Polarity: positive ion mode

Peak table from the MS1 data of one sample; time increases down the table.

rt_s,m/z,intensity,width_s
950,494.473,3.0e1,4
950,244.879,1.3e1,3
951,574.532,4.4e1,5
951,664.681,4.1e1,5
951,512.518,3.9e1,5
951,563.533,3.7e1,10
951,546.496,3.4e1,4
951,525.516,3.0e1,5
951,686.656,2.9e1,5
951,115.969,2.6e1,8
951,631.598,2.4e1,8
951,357.250,2.2e1,5
951,696.662,2.2e1,4
951,101.965,9.1e0,7
951,223.986,3.9e1,7
951,532.476,3.1e1,5
951,665.672,2.8e1,7
951,670.613,2.2e1,4
951,452.400,1.5e1,5
951,217.104,1.3e1,5
952,652.673,3.9e1,5
952,638.653,3.7e1,5
952,284.914,3.2e1,8
952,103.956,2.7e1,11
952,684.636,2.3e1,5
952,720.727,1.6e1,3
952,137.967,9.1e0,7
952,510.495,5.2e1,17
952,534.495,4.7e1,10
952,553.540,3.3e1,4
952,498.501,2.9e1,3
952,569.578,2.6e1,12
952,572.494,2.4e1,4
952,136.027,1.9e1,5
952,715.191,1.7e1,4
953,588.549,5.0e1,8
953,522.504,5.0e1,8
953,186.979,3.3e1,8
953,182.191,3.0e1,18
953,506.461,2.2e1,5
953,700.671,2.1e1,4
953,445.323,2.0e1,6
953,616.588,4.8e1,3
953,581.575,3.9e1,10
953,780.649,2.8e1,4
953,357.259,2.4e1,7
953,165.993,2.2e1,7
953,689.672,2.0e1,3
953,659.621,1.7e1,4
953,170.092,1.2e1,4
954,607.596,3.9e1,11
954,245.885,3.5e1,5
954,663.647,3.4e1,5
954,520.478,3.3e1,9
954,623.625,3.2e1,4
954,651.651,2.8e1,3
954,716.687,2.4e1,7
954,341.268,1.2e1,6
954,582.595,5.5e1,5
954,644.611,4.8e1,6
954,514.522,1.8e1,3
954,685.632,1.5e1,4
954,138.974,1.4e1,5
954,499.495,1.2e1,6
955,677.672,2.6e1,6
955,573.521,2.2e1,5
955,504.442,1.4e1,4
955,588.542,4.9e1,7
955,540.540,4.8e1,8
955,559.496,2.4e1,3
955,752.689,1.7e1,3
956,602.571,4.8e1,7
956,579.559,4.4e1,4
956,537.502,3.6e1,5
956,541.556,3.2e1,3
956,704.681,2.9e1,4
956,583.602,2.9e1,6
956,664.667,4.4e1,3
956,644.598,3.3e1,5
956,575.532,2.6e1,5
957,628.583,3.8e1,4
957,679.687,2.0e1,7
957,707.488,1.6e1,4
957,453.795,1.5e1,5
957,662.656,5.5e1,13
957,553.549,4.1e1,6
957,113.015,4.0e1,10
957,542.565,2.9e1,9
957,657.617,2.3e1,6
957,102.088,1.6e1,4
957,500.513,1.6e1,7
957,718.732,1.6e1,4
957,138.978,1.4e1,5
958,596.607,5.4e1,11
958,556.574,3.4e1,5
958,675.666,2.2e1,4
958,115.964,2.2e1,3
958,494.804,1.5e1,5
958,719.721,1.3e1,6
958,724.659,1.2e1,4
